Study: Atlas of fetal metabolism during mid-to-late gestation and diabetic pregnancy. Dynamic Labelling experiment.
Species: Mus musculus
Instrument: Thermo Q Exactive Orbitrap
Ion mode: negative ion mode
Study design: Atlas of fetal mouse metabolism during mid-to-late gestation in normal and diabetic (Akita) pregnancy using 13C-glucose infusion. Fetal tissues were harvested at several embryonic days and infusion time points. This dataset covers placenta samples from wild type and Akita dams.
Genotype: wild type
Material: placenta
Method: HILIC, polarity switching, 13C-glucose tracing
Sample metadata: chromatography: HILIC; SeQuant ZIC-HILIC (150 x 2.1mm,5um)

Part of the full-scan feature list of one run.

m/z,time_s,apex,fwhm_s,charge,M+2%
970.679,132,1.3e4,20,-,-
840.697,132,1.2e4,51,-,-
735.866,132,1.2e4,54,-,-
224.082,132,1.1e4,67,-,-
139.075,136,1.6e5,20,-,-
109.028,136,9.1e4,10,-,-
217.016,136,5.3e4,16,-,-
179.010,136,5.1e4,13,-,-
74.989,136,3.4e4,16,-,-
629.902,136,3.3e4,107,-,-
166.046,136,3.0e4,44,-,-
288.887,136,2.1e4,23,-,-
118.049,136,1.9e4,71,-,-
522.804,136,1.4e4,64,-,-
116.919,136,1.0e4,40,-,-
702.785,136,9.7e3,20,-,-
336.899,136,9.3e3,34,-,-
337.201,139,1.9e4,27,-,-
339.897,139,1.2e4,47,-,-
125.023,139,1.2e4,17,-,-
177.021,142,5.1e4,34,-,-
197.022,142,3.2e4,30,-,-
695.873,142,1.9e4,74,-,-
132.866,142,1.7e4,20,-,-
199.108,142,1.0e4,17,-,-
202.050,145,1.6e5,20,1,-
152.985,145,3.7e4,14,-,-
296.081,145,1.8e4,20,-,-
134.972,145,1.4e4,67,-,-
192.032,145,1.1e4,38,-,-
169.052,145,1.0e4,44,-,-
167.045,145,1.0e4,20,-,-
114.935,149,7.6e4,34,-,-
123.901,149,5.4e4,30,-,-
483.945,149,4.2e4,123,-,-
124.990,149,3.4e4,14,-,-
116.933,149,3.2e4,37,-,-
130.930,149,2.3e4,31,-,-
127.050,149,2.1e4,81,-,-
125.899,149,2.0e4,20,-,-
120.995,149,1.7e4,67,-,-
628.768,149,1.1e4,47,-,-
108.044,149,1.1e4,57,-,-
264.160,149,9.2e3,21,-,-
188.001,152,1.7e5,14,-,-
172.956,156,8.3e4,107,-,-
154.946,156,5.7e4,81,-,-
416.840,156,3.7e4,104,-,-
190.050,156,3.1e4,44,-,-
233.011,156,2.4e4,21,-,-
133.990,156,1.8e4,21,-,-
291.199,156,1.3e4,38,-,-
260.129,156,1.3e4,71,-,-
530.849,156,1.1e4,51,-,-
408.853,156,1.1e4,27,-,-
164.985,159,3.9e4,17,-,-
198.040,159,2.0e4,34,-,-
241.082,159,1.9e4,21,-,-
277.183,159,1.3e4,51,-,-
186.055,159,1.1e4,13,-,-
359.869,159,1.1e4,47,-,-
191.106,159,8.6e3,38,-,-
226.047,163,3.4e4,24,-,-
166.046,163,2.8e4,57,-,-
158.060,163,2.0e4,24,-,-
232.997,163,1.9e4,37,-,-
227.996,163,1.5e4,13,-,-
100.039,163,1.5e4,67,-,-
81.044,163,1.4e4,57,-,-
269.102,163,1.2e4,51,-,-
434.854,163,9.5e3,38,-,-
105.054,163,9.2e3,38,-,-
124.039,163,9.1e3,27,-,-
125.034,166,1.0e5,34,-,-
212.957,166,5.7e4,130,-,-
318.921,166,3.9e4,104,-,-
136.990,166,2.2e4,34,-,-
456.833,166,2.2e4,77,-,-
240.142,166,1.2e4,64,-,-
94.976,166,9.9e3,54,-,-
589.909,169,3.7e4,107,-,-
163.017,169,1.7e4,20,-,-
361.003,169,1.7e4,71,-,-
122.023,169,1.6e4,64,-,-
328.154,169,1.2e4,61,-,-
166.064,169,7.9e3,17,-,-
132.011,173,1.0e5,34,-,-
113.034,173,5.1e4,20,-,-
154.997,173,4.9e4,17,-,-
179.034,173,3.8e4,20,-,-
173.092,173,3.5e4,71,-,-
523.938,173,3.3e4,100,-,-
208.027,173,2.6e4,24,-,-
278.929,173,2.4e4,120,-,-
136.006,173,2.3e4,20,-,-
195.032,173,2.2e4,27,-,-
261.950,173,1.4e4,67,-,-
211.015,176,4.6e4,44,-,-
163.070,176,3.4e4,44,-,-
143.045,176,3.3e4,41,-,-
